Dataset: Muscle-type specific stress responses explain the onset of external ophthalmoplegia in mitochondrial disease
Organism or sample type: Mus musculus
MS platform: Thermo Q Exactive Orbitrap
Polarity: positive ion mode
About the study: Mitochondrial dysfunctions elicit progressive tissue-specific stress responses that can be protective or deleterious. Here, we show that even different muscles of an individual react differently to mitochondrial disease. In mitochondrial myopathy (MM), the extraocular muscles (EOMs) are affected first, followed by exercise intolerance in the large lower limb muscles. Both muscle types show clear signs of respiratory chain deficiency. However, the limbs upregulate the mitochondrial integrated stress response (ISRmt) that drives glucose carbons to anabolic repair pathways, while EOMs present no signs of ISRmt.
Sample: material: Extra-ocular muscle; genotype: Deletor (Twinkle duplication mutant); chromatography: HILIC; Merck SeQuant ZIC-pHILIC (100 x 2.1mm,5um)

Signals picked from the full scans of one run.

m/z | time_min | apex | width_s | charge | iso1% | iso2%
217.106 | 4.44 | 2.9e5 | 12 | - | - | -
200.128 | 4.44 | 2.7e5 | 26 | - | - | -
168.102 | 4.44 | 2.7e5 | 28 | - | - | -
714.468 | 4.44 | 2.5e5 | 39 | - | - | -
187.096 | 4.44 | 1.9e5 | 15 | - | - | -
400.218 | 4.44 | 1.6e5 | 13 | - | - | -
126.091 | 4.44 | 1.4e5 | 11 | - | - | -
228.123 | 4.44 | 1.3e5 | 22 | - | - | -
84.081 | 4.44 | 1.3e5 | 18 | - | - | -
79.042 | 4.44 | 1.3e5 | 12 | - | - | -
212.149 | 4.44 | 1.1e5 | 28 | - | - | -
107.070 | 4.44 | 1.1e5 | 7 | - | - | -
244.191 | 4.44 | 9.7e4 | 51 | - | - | -
100.039 | 4.44 | 9.6e4 | 11 | - | - | -
275.196 | 4.46 | 4.1e5 | 12 | - | - | -
196.118 | 4.46 | 3.0e5 | 18 | - | - | -
188.201 | 4.46 | 1.8e5 | 15 | - | - | -
199.097 | 4.46 | 1.2e5 | 21 | - | - | -
86.068 | 4.46 | 1.2e5 | 16 | - | - | -
116.071 | 4.48 | 1.5e6 | 18 | 1 | 7 | -
372.186 | 4.48 | 1.1e6 | 14 | 1 | 16 | 8
377.142 | 4.48 | 8.4e5 | 13 | 1 | 16 | -
393.115 | 4.48 | 8.0e5 | 13 | 1 | 14 | -
458.223 | 4.48 | 5.2e5 | 12 | 1 | 24 | -
219.086 | 4.48 | 4.0e5 | 13 | - | - | -
170.081 | 4.48 | 3.6e5 | 14 | - | - | -
262.146 | 4.48 | 2.9e5 | 7 | - | - | -
179.091 | 4.48 | 2.1e5 | 16 | - | - | -
371.315 | 4.48 | 1.6e5 | 15 | - | - | -
355.160 | 4.50 | 2.1e6 | 13 | 1 | 19 | -
337.149 | 4.50 | 1.7e6 | 12 | 1 | 17 | -
106.086 | 4.50 | 1.6e6 | 7 | - | - | -
212.103 | 4.50 | 3.0e5 | 20 | - | - | -
203.139 | 4.50 | 2.9e5 | 15 | - | - | -
206.081 | 4.50 | 2.2e5 | 9 | - | - | -
208.133 | 4.50 | 1.7e5 | 14 | - | - | -
266.177 | 4.50 | 1.4e5 | 11 | - | - | -
249.150 | 4.50 | 1.2e5 | 9 | - | - | -
169.122 | 4.50 | 1.2e5 | 21 | - | - | -
118.091 | 4.50 | 1.0e5 | 5 | - | - | -
